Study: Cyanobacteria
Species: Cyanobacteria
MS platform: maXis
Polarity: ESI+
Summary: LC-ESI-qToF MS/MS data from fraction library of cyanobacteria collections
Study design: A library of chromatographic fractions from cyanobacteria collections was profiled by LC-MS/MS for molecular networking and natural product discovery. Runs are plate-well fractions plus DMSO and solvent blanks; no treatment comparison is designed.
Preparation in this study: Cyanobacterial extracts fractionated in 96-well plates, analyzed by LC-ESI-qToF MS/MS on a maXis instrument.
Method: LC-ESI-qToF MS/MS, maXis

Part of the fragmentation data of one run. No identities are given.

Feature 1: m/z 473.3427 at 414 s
mass <- c(143.0832, 159.0794, 175.1135, 184.9345, 187.0925, 201.1297, 214.0583, 234.1866, 241.1237, 251.1600, 273.1414, 289.0604, 291.1520, 315.1908, 345.2380, 361.2888, 365.1693, 399.3062, 413.2261, 437.3042, 439.2667, 471.3055, 471.3512, 473.3439)
rel <- c(72, 64, 67, 71, 62, 81, 94, 76, 84, 123, 62, 59, 67, 64, 109, 59, 65, 71, 71, 76, 71, 69, 77, 999)

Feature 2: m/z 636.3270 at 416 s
mass <- c(134.0905, 161.0208, 175.9520, 181.0709, 215.0441, 235.1043, 259.2823, 263.1558, 266.1184, 311.1537, 317.1975, 334.1541, 335.1760, 339.2145, 351.1319, 354.2117, 355.2835, 356.2885, 379.0440, 379.3308, 380.1492, 387.2133, 404.1811, 408.2176, 411.2703, 426.2628, 447.2534, 462.2388, 463.2444, 464.2340, 465.2354, 467.1262, 498.2071, 601.3541, 612.2725, 636.3259)
rel <- c(30, 25, 35, 24, 23, 23, 26, 24, 31, 22, 26, 35, 25, 28, 22, 26, 51, 23, 34, 22, 29, 24, 29, 24, 36, 23, 23, 143, 80, 32, 55, 29, 22, 34, 25, 999)

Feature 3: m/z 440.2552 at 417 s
mass <- c(111.0867, 133.0957, 135.0037, 166.0397, 183.0824, 185.0482, 186.0459, 193.1297, 193.1573, 221.1929, 222.1145, 253.1091, 253.1376, 255.1651, 263.1203, 277.2190, 287.1619, 300.9183, 315.2827, 317.1797, 327.1320, 328.2272, 347.1155, 353.1933, 355.2785, 356.2900, 365.2689, 366.2694, 374.2813, 404.2652, 405.2141, 408.2294, 408.3050, 410.2238, 422.2282, 437.2793)
rel <- c(232, 250, 226, 446, 256, 351, 232, 327, 262, 262, 315, 256, 214, 226, 208, 226, 232, 250, 262, 285, 327, 226, 238, 333, 547, 226, 262, 274, 262, 238, 262, 999, 256, 619, 268, 232)

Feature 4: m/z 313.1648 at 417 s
mass <- c(251.1616, 252.1625, 311.1654, 311.2558, 313.1652)
rel <- c(304, 88, 999, 462, 104)

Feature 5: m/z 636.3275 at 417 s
mass <- c(127.0423, 163.1111, 191.1681, 251.1629, 277.1858, 286.1408, 287.1619, 302.1002, 321.1551, 328.1431, 339.2878, 355.2833, 356.2827, 380.2617, 391.2774, 399.2864, 408.2407, 411.2542, 414.2100, 414.2383, 418.2559, 420.9083, 421.2432, 433.1894, 445.2311, 455.1932, 462.2384, 463.2451, 464.2271, 547.7041, 562.8005, 568.2625, 604.1100, 628.2482, 633.3013, 636.3273)
rel <- c(17, 14, 13, 22, 16, 17, 19, 14, 17, 17, 13, 35, 20, 17, 13, 15, 22, 18, 14, 17, 17, 13, 14, 15, 18, 17, 81, 19, 46, 14, 16, 16, 14, 15, 13, 999)

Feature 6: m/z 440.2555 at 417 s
mass <- c(107.0873, 131.0463, 131.0851, 134.1033, 143.1401, 149.0654, 160.0801, 167.0261, 169.1030, 185.0374, 186.1273, 191.1021, 197.1107, 202.0623, 220.1138, 281.2365, 310.0951, 311.1620, 311.2738, 313.2187, 315.1767, 354.1331, 354.2605, 365.2632, 366.2732, 369.0247, 370.1994, 380.2967, 401.4170, 407.2721, 408.2314, 409.2210, 410.2286, 423.2881, 425.3272)
rel <- c(607, 493, 531, 493, 455, 493, 658, 556, 607, 594, 493, 455, 620, 468, 455, 506, 518, 506, 531, 556, 620, 493, 468, 493, 493, 518, 569, 518, 443, 506, 885, 556, 999, 468, 493)

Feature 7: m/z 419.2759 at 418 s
mass <- c(132.9878, 156.8855, 177.1315, 187.0735, 199.0717, 227.1197, 229.1097, 233.1583, 239.1627, 247.1349, 253.1883, 257.1050, 258.1752, 261.1804, 275.0428, 276.1893, 284.1311, 293.1270, 293.1865, 301.2177, 302.2062, 305.2077, 336.1314, 338.2365, 341.2851, 345.2275, 347.1749, 355.2762, 362.2732, 363.2892, 371.2400, 372.2971, 389.2563, 416.2841, 417.2473, 419.2750)
rel <- c(74, 64, 66, 78, 87, 62, 69, 62, 170, 62, 64, 64, 76, 62, 66, 80, 97, 69, 66, 66, 113, 76, 69, 67, 71, 62, 76, 152, 99, 113, 71, 74, 99, 218, 265, 999)

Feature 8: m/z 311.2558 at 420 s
mass <- c(137.0977, 155.1057, 165.1280, 172.0482, 174.9371, 175.1504, 176.1501, 179.9612, 188.1967, 195.0846, 200.9830, 203.1076, 207.1783, 219.2024, 227.2577, 230.1503, 237.2301, 249.2828, 251.1635, 251.7525, 252.1064, 256.2918, 260.0141, 263.2624, 274.2281, 277.1362, 285.1351, 286.1039, 295.2656, 296.1281, 299.0224, 299.2634, 309.1279, 309.1900, 309.3420, 311.2571)
rel <- c(11, 12, 11, 16, 10, 26, 14, 15, 14, 12, 14, 11, 12, 11, 10, 10, 17, 11, 31, 11, 14, 16, 11, 11, 13, 13, 22, 12, 11, 12, 12, 18, 20, 11, 12, 999)

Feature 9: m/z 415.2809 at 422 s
mass <- c(109.0966, 136.9906, 138.1414, 162.0149, 187.0572, 203.0623, 217.1533, 231.0843, 237.1504, 239.1992, 239.2238, 241.1146, 252.1661, 255.1652, 257.1810, 267.1324, 275.1966, 276.9308, 301.1497, 303.2395, 311.1967, 318.6917, 327.2185, 332.9680, 351.3185, 361.0508, 363.2400, 368.2949, 371.2418, 389.2553, 390.2664, 412.3159, 413.0767, 413.2884, 413.3227, 415.2828)
rel <- c(67, 61, 67, 64, 66, 64, 75, 66, 67, 61, 70, 73, 72, 67, 96, 76, 69, 66, 79, 76, 108, 76, 126, 73, 63, 64, 85, 63, 61, 132, 64, 160, 75, 559, 836, 999)

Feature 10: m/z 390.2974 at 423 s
mass <- c(93.0938, 117.0984, 119.0751, 126.0572, 129.0490, 151.0952, 192.0911, 195.1241, 201.0903, 206.1512, 208.1277, 221.1716, 235.1857, 250.1802, 251.1784, 259.1323, 260.2357, 261.2054, 262.1774, 262.2117, 263.1833, 290.2101, 302.2107, 303.2243, 311.1650, 311.2546, 312.2616, 333.3024, 352.2107, 365.1201, 365.7745, 372.2855, 373.2934, 377.3287, 388.2469, 390.2977)
rel <- c(110, 123, 102, 106, 108, 161, 134, 176, 98, 140, 102, 227, 110, 473, 153, 100, 108, 999, 675, 195, 159, 140, 286, 210, 102, 484, 112, 212, 112, 115, 102, 170, 214, 252, 115, 874)

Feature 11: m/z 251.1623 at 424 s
mass <- c(107.0524, 108.9324, 114.0961, 121.1022, 123.0810, 133.0406, 133.1022, 149.1199, 152.9887, 159.0694, 163.1436, 167.0440, 168.0771, 179.9238, 187.0191, 187.1144, 195.2097, 196.1182, 205.2077, 208.1390, 212.9940, 217.0800, 217.1455, 219.2129, 222.0860, 224.0110, 229.0495, 230.1530, 231.1328, 233.1371, 233.1918, 243.1228, 249.1105, 249.1809, 251.1618)
rel <- c(30, 30, 33, 51, 31, 30, 27, 50, 46, 31, 30, 31, 30, 39, 28, 36, 29, 61, 35, 70, 54, 30, 49, 45, 55, 30, 28, 31, 67, 27, 26, 33, 38, 77, 999)

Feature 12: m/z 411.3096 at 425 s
mass <- c(140.1087, 140.9534, 166.1090, 169.0876, 171.1175, 215.1781, 223.1480, 229.1128, 234.1562, 241.1857, 257.0476, 271.1562, 273.1585, 285.2730, 286.0736, 292.8936, 297.2080, 301.2154, 310.2073, 311.2541, 313.1554, 329.2089, 332.3146, 349.2176, 352.7861, 361.2437, 368.0848, 369.2675, 371.1613, 391.3445, 394.3188, 395.3236, 407.4489, 409.2174, 409.3587, 411.3085)
rel <- c(179, 184, 190, 195, 225, 195, 190, 205, 230, 190, 190, 190, 210, 195, 195, 271, 215, 200, 333, 184, 236, 230, 195, 195, 215, 179, 179, 184, 287, 230, 184, 184, 241, 533, 184, 999)
